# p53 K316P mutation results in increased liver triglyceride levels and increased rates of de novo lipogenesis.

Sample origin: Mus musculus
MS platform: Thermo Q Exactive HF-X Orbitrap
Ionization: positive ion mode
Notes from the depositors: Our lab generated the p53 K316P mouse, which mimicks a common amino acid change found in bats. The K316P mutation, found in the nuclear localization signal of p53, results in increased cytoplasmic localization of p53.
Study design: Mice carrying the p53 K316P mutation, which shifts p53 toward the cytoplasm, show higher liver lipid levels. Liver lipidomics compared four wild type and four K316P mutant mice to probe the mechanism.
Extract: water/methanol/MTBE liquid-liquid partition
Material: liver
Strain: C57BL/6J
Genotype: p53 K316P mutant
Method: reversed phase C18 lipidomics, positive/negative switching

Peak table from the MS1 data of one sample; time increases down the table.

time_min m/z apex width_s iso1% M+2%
4.06 644.4966 9.5e5 36 21 -
4.12 508.3773 9.4e5 16 31 -
4.15 536.3716 4.4e5 20 28 -
4.17 504.4052 5.2e5 15 32 -
4.19 620.4102 4.1e5 16 41 -
4.21 358.3683 6.8e6 18 23 3
4.23 540.4477 4.2e5 45 31 -
4.34 435.3950 1.0e6 23 33 -
4.34 475.3876 4.2e5 18 29 -
4.36 269.2264 5.3e5 15 - -
4.37 300.2899 4.0e5 19 - -
4.40 428.3738 9.1e6 15 29 3
4.40 388.3940 1.0e6 86 34 -
4.42 376.3189 8.7e5 20 24 -
4.44 413.2664 4.8e5 42 29 -
4.46 298.3469 3.2e6 17 22 -
4.46 511.5201 2.0e6 12 40 8
4.46 446.3606 4.7e5 41 34 -
4.46 262.2716 4.3e5 11 - -
4.48 454.3893 6.8e6 16 29 5
4.53 590.4747 1.1e6 42 35 -
4.55 297.2900 1.6e6 14 18 -
4.55 588.4592 1.5e6 33 39 -
4.55 316.3210 1.0e6 10 - -
4.55 645.4831 7.8e5 27 - -
4.55 311.2943 4.1e5 14 - -
4.55 592.4939 4.0e5 11 - -
4.55 496.4213 3.8e5 37 - -
4.58 537.5352 9.0e6 8 37 9
4.58 406.3680 6.3e5 22 - -
4.58 906.6716 5.8e5 10 - -
4.58 848.7702 4.1e5 67 - -
4.58 448.3764 3.9e5 6 - -
4.58 814.6253 3.8e5 11 - -
4.60 284.3311 7.2e6 14 24 -
4.60 613.4915 9.6e5 60 - -
4.60 548.4676 7.9e5 13 - -
4.60 404.3132 5.9e5 17 - -
4.60 370.3681 5.6e5 11 - -
4.62 374.3628 1.1e6 17 - -
4.62 790.5222 9.4e5 8 41 -
4.62 1096.7935 6.5e5 13 - -
4.62 1194.9026 4.9e5 22 - -
4.62 375.3665 4.7e5 11 - -
4.62 1008.7409 4.4e5 27 - -
4.65 287.2862 1.0e6 29 - -
4.65 1136.8625 7.1e5 68 75 -
4.65 396.3834 6.6e5 10 - -
4.65 1140.8174 6.3e5 10 - -
4.65 269.2666 5.4e5 16 - -
4.65 423.2306 5.3e5 17 - -
4.65 636.2495 3.9e5 17 - -
4.67 754.6070 7.2e5 36 - -
4.67 585.5334 7.1e5 16 - -
4.67 591.5068 4.7e5 17 - -
4.67 360.3626 3.8e5 29 - -
4.70 270.3156 1.4e6 16 - -
4.70 623.2886 6.4e5 16 - -
4.70 637.5194 6.3e5 10 - -
4.70 341.3974 5.8e5 51 - -
4.70 691.2743 5.4e5 16 - -
4.70 524.5896 5.2e5 16 - -
4.70 374.3032 4.6e5 40 - -
4.72 314.3415 5.0e6 16 23 -
4.72 480.4046 2.4e6 13 33 -
4.72 647.4990 1.7e6 95 52 -
4.72 596.5244 7.9e5 16 - -
4.72 608.3234 7.2e5 16 - -
4.72 756.6224 7.1e5 34 - -
4.72 622.4071 7.1e5 22 - -
4.72 205.1952 6.4e5 26 - -
4.72 614.2660 6.0e5 14 - -
4.72 530.3794 5.6e5 16 - -
4.72 804.6061 4.9e5 17 - -
4.72 631.5266 4.6e5 12 - -
4.72 638.2480 4.1e5 14 - -
4.72 584.4736 4.1e5 156 - -
4.75 247.2419 1.9e7 16 19 2
4.75 546.3530 1.7e7 17 29 6
4.75 975.3730 1.1e7 13 75 66
4.75 506.3604 9.1e6 16 33 7
4.75 240.2321 5.7e6 19 16 -
4.75 562.3268 4.3e6 14 26 -
4.75 487.2794 4.0e6 16 28 -
4.75 1069.7168 3.8e6 7 57 -
4.75 1571.1015 2.3e6 7 96 40
4.75 1016.3997 2.3e6 13 87 65
4.75 637.3401 2.1e6 13 30 -
4.75 264.2684 1.7e6 16 - -
4.75 218.7092 1.3e6 9 - -
4.75 1101.6499 1.3e6 7 - -
4.75 578.2899 9.5e5 12 - -
4.75 663.4748 8.6e5 10 - -
4.75 1100.6471 8.6e5 9 - -
4.75 532.4723 8.0e5 28 - -
4.75 1074.6955 7.9e5 12 - -
4.75 209.1899 7.9e5 17 - -
4.75 223.2055 7.5e5 14 - -
4.75 592.3452 6.6e5 13 - -
4.75 1252.9450 6.5e5 20 91 -
4.75 1020.7773 5.9e5 38 65 -
4.75 627.4716 5.5e5 10 - -
4.75 389.3975 5.4e5 73 - -
4.75 551.3300 5.3e5 10 - -
4.75 740.5910 5.0e5 34 - -
4.75 258.1099 4.7e5 13 - -
4.75 1159.6121 4.5e5 6 - -
4.75 238.2528 4.4e5 9 - -
4.75 336.3252 4.4e5 9 - -
4.75 361.2527 4.3e5 16 - -
4.75 607.5040 3.9e5 9 - -
4.77 304.2609 1.3e7 14 18 -
4.77 653.2824 8.4e6 13 33 8
4.77 226.2164 5.5e6 16 15 -
4.77 212.2008 4.0e6 16 25 -
4.77 382.2036 2.6e6 17 27 -
4.77 240.2685 2.1e6 17 - -
4.77 1073.7503 1.5e6 9 - -
4.77 366.2316 1.4e6 20 31 -
4.77 624.2947 1.3e6 17 - -
4.77 396.2560 1.2e6 16 - -
4.77 646.2781 1.1e6 19 - -
4.77 934.5534 1.0e6 10 72 -
4.77 449.3734 8.7e5 28 - -
4.77 587.4759 8.6e5 27 - -
4.77 1108.7899 8.4e5 38 - -
4.77 675.2630 6.9e5 19 - -
4.77 372.1753 6.5e5 27 - -
4.77 597.2194 6.3e5 16 - -
4.77 413.2017 6.2e5 9 - -
4.77 1052.7652 6.1e5 21 - -
4.77 354.2087 5.2e5 14 - -
4.77 730.5674 5.0e5 33 - -
4.77 329.3140 4.7e5 23 - -
4.77 251.0467 3.9e5 19 - -
4.79 288.2873 1.2e7 29 23 -
4.79 770.6373 1.7e6 36 46 -
4.79 569.5597 1.4e6 26 - -
4.79 218.7050 1.0e6 12 - -
4.79 769.6264 8.4e5 32 - -
4.79 489.4028 8.2e5 10 - -
4.79 556.4423 6.1e5 372 - -
4.79 1078.8217 5.6e5 85 78 -
4.79 1310.9865 5.2e5 30 - -
4.79 774.5941 4.9e5 8 - -
4.79 694.0326 3.8e5 14 - -
4.82 550.3866 7.5e6 16 36 8
4.82 433.3790 8.2e5 36 - -
4.82 459.3554 5.6e5 19 36 -
4.84 832.6360 5.1e5 47 - -
4.84 1195.9090 4.5e5 25 - -
4.84 700.5582 4.4e5 41 - -
4.84 645.4853 4.3e5 13 - -
4.86 768.6228 1.6e6 40 - -
4.86 760.5805 6.6e5 36 - -
4.86 619.3120 5.6e5 27 - -
4.89 589.4923 1.0e6 40 - -
4.89 614.4751 9.5e5 39 37 -
4.89 876.6635 5.2e5 26 - -
4.89 742.6066 4.2e5 13 - -
4.91 611.4761 1.4e6 23 44 -
4.91 766.6083 6.0e5 42 - -
4.91 447.3566 4.2e5 10 - -
4.93 388.3939 1.3e6 245 - -
4.93 632.5073 4.7e5 18 - -
4.93 430.3896 4.1e5 18 - -
4.96 482.3246 1.5e7 16 26 4
4.96 617.5230 8.3e6 19 35 8
4.96 341.3051 3.8e6 19 23 -
4.96 615.5077 3.4e6 77 30 -
4.96 504.3064 2.4e6 14 19 -
4.96 310.3106 9.6e5 20 - -
4.96 636.5168 9.2e5 40 43 -
4.96 464.3141 7.0e5 13 34 -
4.96 437.1937 6.6e5 26 37 -
4.96 633.4924 6.4e5 23 - -
4.96 298.2741 5.2e5 30 - -
4.96 963.6425 4.7e5 7 - -
4.96 920.6880 4.6e5 13 56 -
4.96 774.4926 4.1e5 10 - -
4.98 629.4868 1.8e6 49 44 -
4.98 526.2887 1.1e6 14 30 -
4.98 461.2642 5.6e5 17 - -
5.01 551.5517 2.5e6 13 37 8
5.01 308.2950 1.6e6 17 19 -
5.01 918.5775 6.5e5 17 60 -
5.01 276.1573 5.0e5 31 - -
5.01 291.2682 4.7e5 18 - -
5.01 297.2984 4.4e5 14 - -
5.01 589.5670 3.8e5 14 - -
5.03 270.2794 2.4e7 14 20 1
5.03 473.3719 4.0e6 16 28 5
5.03 637.3061 3.9e6 20 34 -
5.03 654.3329 6.2e5 18 34 -
5.03 700.3147 5.2e5 14 - -
5.06 451.3901 6.7e5 16 - -
5.08 418.3296 1.3e6 24 30 -
5.08 386.3261 5.8e5 13 - -
5.08 460.3768 4.9e5 39 - -
5.31 487.3880 3.9e5 18 31 -
5.33 462.3927 5.2e5 15 34 -
5.33 623.4530 3.8e5 116 - -
5.35 645.4633 4.9e5 76 41 -
5.37 310.3108 7.1e5 16 21 -
5.41 296.2952 1.9e6 21 - -
5.41 510.3929 1.3e6 14 29 -
5.43 538.3877 6.9e6 16 30 6
5.53 703.5087 4.8e5 62 - -
5.56 725.5217 4.6e5 42 70 -
5.62 635.4862 5.1e5 50 - -
5.62 704.0105 4.4e5 40 - -
5.68 681.4956 5.5e5 43 - -
5.71 489.3135 4.6e5 13 41 -
5.72 659.4828 5.5e5 41 67 -
5.77 456.4050 4.8e6 11 28 -
5.77 482.4209 3.8e6 13 32 6
5.77 632.4639 7.4e5 31 - -
5.77 637.4686 5.0e5 52 66 -
5.79 324.3263 5.4e5 93 28 -
5.81 326.3782 1.6e6 27 27 -
5.81 328.3212 4.8e5 13 - -
5.83 498.3948 8.8e5 17 33 -
5.85 634.4802 8.2e5 38 - -
5.85 615.4582 4.9e5 39 - -
5.88 616.4906 6.7e6 32 40 -
5.88 618.5057 6.7e6 36 41 9
5.88 594.5103 7.8e5 30 52 -
5.90 560.5041 3.7e6 22 38 9
5.90 432.3451 1.3e6 17 27 -
5.90 250.1779 9.4e5 133 - -
5.90 571.4304 4.3e5 27 - -
5.90 393.2975 4.1e5 67 - -
5.92 832.6368 5.3e5 134 - -
5.92 573.5909 4.7e5 10 - -
5.94 576.4990 2.9e6 22 29 -
5.94 401.3416 8.5e5 11 - -
5.94 876.6637 5.4e5 173 63 -
5.94 266.1728 5.2e5 20 - -
5.97 312.3624 2.1e6 13 31 -
5.97 228.1960 6.7e5 228 - -
5.97 1124.8255 5.7e5 30 72 -
5.97 531.2577 4.4e5 16 - -
5.97 1369.0297 3.8e5 53 - -
5.99 290.3030 1.2e6 12 23 -
5.99 306.2767 9.5e5 12 - -
5.99 790.5567 7.4e5 24 - -
5.99 920.6880 4.8e5 121 - -
5.99 437.1938 4.5e5 19 - -
5.99 508.4365 4.4e5 12 - -
6.01 567.5825 7.5e6 11 43 8
6.01 325.3212 2.3e6 11 18 -
6.01 593.5984 2.0e6 10 44 -
6.01 344.3523 1.6e6 11 22 -
6.01 331.3295 9.6e5 12 - -
6.01 1300.9312 4.4e5 31 62 -
6.01 619.3110 3.9e5 19 - -
6.03 1080.7979 6.9e5 38 - -
6.03 332.2925 6.1e5 11 22 -
6.03 744.5836 4.3e5 134 - -
6.06 316.3187 8.0e5 11 - -
6.06 752.0746 3.9e5 31 - -
6.08 310.3104 8.9e6 12 23 -
6.08 293.2840 5.5e5 12 - -
6.08 787.6172 4.7e5 36 - -
6.08 1256.9038 4.2e5 60 73 -
6.08 817.5464 3.9e5 14 62 -
6.10 874.7855 8.4e6 6 58 -
6.10 872.7708 5.8e6 6 65 -
6.10 876.7989 4.3e6 6 48 16
6.10 575.5035 3.7e6 6 - -
6.10 577.5210 2.9e6 6 40 -
6.10 898.7855 2.9e6 6 58 -
6.10 601.5195 2.9e6 6 40 -
6.10 900.8009 2.7e6 6 59 -
6.10 603.5349 2.0e6 6 42 -
6.10 896.7709 1.6e6 6 60 -
6.10 902.8152 1.6e6 6 50 26
6.10 848.7697 1.6e6 6 51 -
6.10 870.7554 1.3e6 6 61 -
6.10 922.7845 1.1e6 7 - -
6.10 342.3731 1.1e6 14 26 -
6.10 846.7543 1.0e6 6 61 -
6.10 920.7696 9.0e5 6 - -
6.10 880.7458 8.1e5 6 - -
6.10 924.8004 7.7e5 8 - -
6.10 573.4879 7.4e5 6 - -
6.10 850.7842 7.3e5 6 - -
6.10 758.5691 6.9e5 6 - -
6.10 791.5604 5.8e5 36 - -
6.10 905.7573 5.1e5 6 - -
6.10 855.7426 5.0e5 6 - -
6.10 619.6137 4.9e5 7 54 -
6.10 549.4880 4.7e5 10 - -
6.10 747.5344 4.6e5 81 76 -
6.10 722.5519 4.2e5 53 40 -
6.13 552.4027 2.1e7 12 30 6
6.13 413.2663 1.3e7 12 26 4
6.13 391.2844 2.0e6 12 25 -
6.13 429.2404 1.2e6 11 37 -
6.13 574.3844 1.1e6 12 31 -
6.13 578.4184 9.7e5 12 50 -
6.13 681.4948 6.6e5 67 - -
6.13 454.2928 5.6e5 12 - -
6.13 478.3892 4.9e5 12 - -
6.13 751.5733 4.4e5 37 - -
6.13 492.4049 4.2e5 11 - -
6.15 788.5443 7.8e5 30 61 -
6.15 659.4824 5.8e5 85 - -
6.17 593.4428 5.4e5 62 - -
6.17 1169.8554 4.2e5 81 - -
6.22 725.5211 5.2e5 67 72 -
6.22 1212.8784 4.1e5 108 - -
6.24 703.5083 6.0e5 74 - -
6.26 621.3108 1.1e7 12 37 8
6.26 643.2927 4.5e6 12 37 8
6.26 722.4311 4.2e6 11 44 12
6.26 708.4155 3.2e6 14 42 9
6.26 659.2665 1.6e6 11 32 13
6.26 565.2482 1.3e6 12 39 -
6.26 681.3667 1.2e6 12 41 -
6.26 684.3192 9.8e5 12 45 -
6.26 638.3373 6.5e5 11 38 -
6.26 665.3484 6.4e5 12 - -
6.26 312.3261 5.1e5 15 26 -
6.26 509.1858 4.4e5 12 - -
6.29 780.5932 4.2e5 31 78 -
6.31 637.9706 4.3e5 56 - -
6.31 704.0098 4.1e5 83 - -
6.33 597.4967 4.7e5 35 - -
6.35 681.9967 4.4e5 84 - -
6.37 336.3262 8.5e5 13 23 -
6.37 298.3106 5.7e5 17 22 -
6.39 659.9837 4.4e5 64 - -
6.44 618.5289 1.6e6 18 23 -
6.44 615.4568 4.9e5 60 - -
6.45 446.3607 1.3e6 24 28 -
6.45 633.4960 3.9e5 17 - -
6.48 1168.8513 5.6e5 135 - -
6.54 637.4686 6.9e5 67 35 -
6.60 480.2784 1.7e6 14 31 -
6.60 462.2675 8.5e5 14 27 -
6.60 782.4983 5.5e5 9 57 35
6.60 760.5152 4.2e5 9 52 -
6.60 677.4617 4.0e5 18 41 -
6.64 352.3576 2.0e6 10 28 -
6.64 473.3188 7.6e5 10 - -
6.69 955.5703 6.5e5 12 70 34
6.69 934.6381 4.9e5 13 68 -
6.69 939.5961 3.9e5 12 63 -
6.71 298.3107 4.2e5 11 - -
6.73 1036.7735 6.5e5 78 67 -
6.73 712.5968 3.9e5 27 43 -
6.77 904.6936 8.5e5 124 59 -
6.77 992.7470 7.4e5 84 62 22
6.79 838.4775 1.7e6 10 55 22
6.79 822.5039 9.9e5 10 44 -
6.79 538.4238 8.5e5 10 30 -
6.79 948.7201 7.4e5 107 - -
6.79 724.5968 4.9e5 25 61 -
6.79 566.4190 4.4e5 12 - -
6.79 679.5486 4.4e5 13 47 -
6.79 1081.8016 4.2e5 95 - -
6.79 727.6157 4.1e5 27 30 -
6.92 949.7232 4.2e5 81 36 -
6.94 460.4149 4.0e5 12 - -
6.96 820.5498 9.3e5 12 53 -
6.96 860.6677 6.8e5 77 52 -
6.96 816.6412 6.5e5 77 44 -
6.99 798.5647 1.0e6 13 - -
6.99 828.5638 8.0e5 9 56 20
7.01 822.4823 1.1e7 9 53 21
7.01 219.1745 5.4e6 11 16 -
7.01 801.5527 5.3e6 9 56 17
7.01 806.5082 1.9e6 9 62 15
7.01 203.1433 8.8e5 12 16 -
7.01 510.4530 5.2e5 10 41 -
7.01 826.5944 4.4e5 12 68 -
7.01 411.3449 3.9e5 10 - -
7.03 661.4658 7.4e5 20 42 -
7.05 484.4367 1.7e6 10 34 -
7.05 460.3766 1.4e6 22 25 -
7.05 772.6546 7.7e5 17 47 -
7.05 546.4500 7.4e5 20 31 -
7.05 506.4575 4.3e5 12 - -
7.07 368.4253 1.7e7 112 28 4
7.09 354.4097 5.8e6 10 25 3
7.11 756.5549 6.0e5 13 - -
7.16 774.5641 1.4e6 22 41 -
7.18 772.5497 1.4e6 13 42 -
7.18 772.6151 5.8e5 105 - -
7.20 879.7411 2.6e6 5 57 -
7.20 881.7559 1.5e6 7 46 -
7.20 877.7256 1.3e6 5 67 -
7.20 877.8036 1.3e6 7 - -
7.20 902.8146 1.1e6 7 - -
7.20 901.8045 1.0e6 7 - -
7.20 905.7557 9.4e5 5 69 -
7.20 895.7140 9.3e5 5 51 -
7.20 903.7418 8.0e5 8 55 -
7.20 893.6994 6.1e5 7 - -
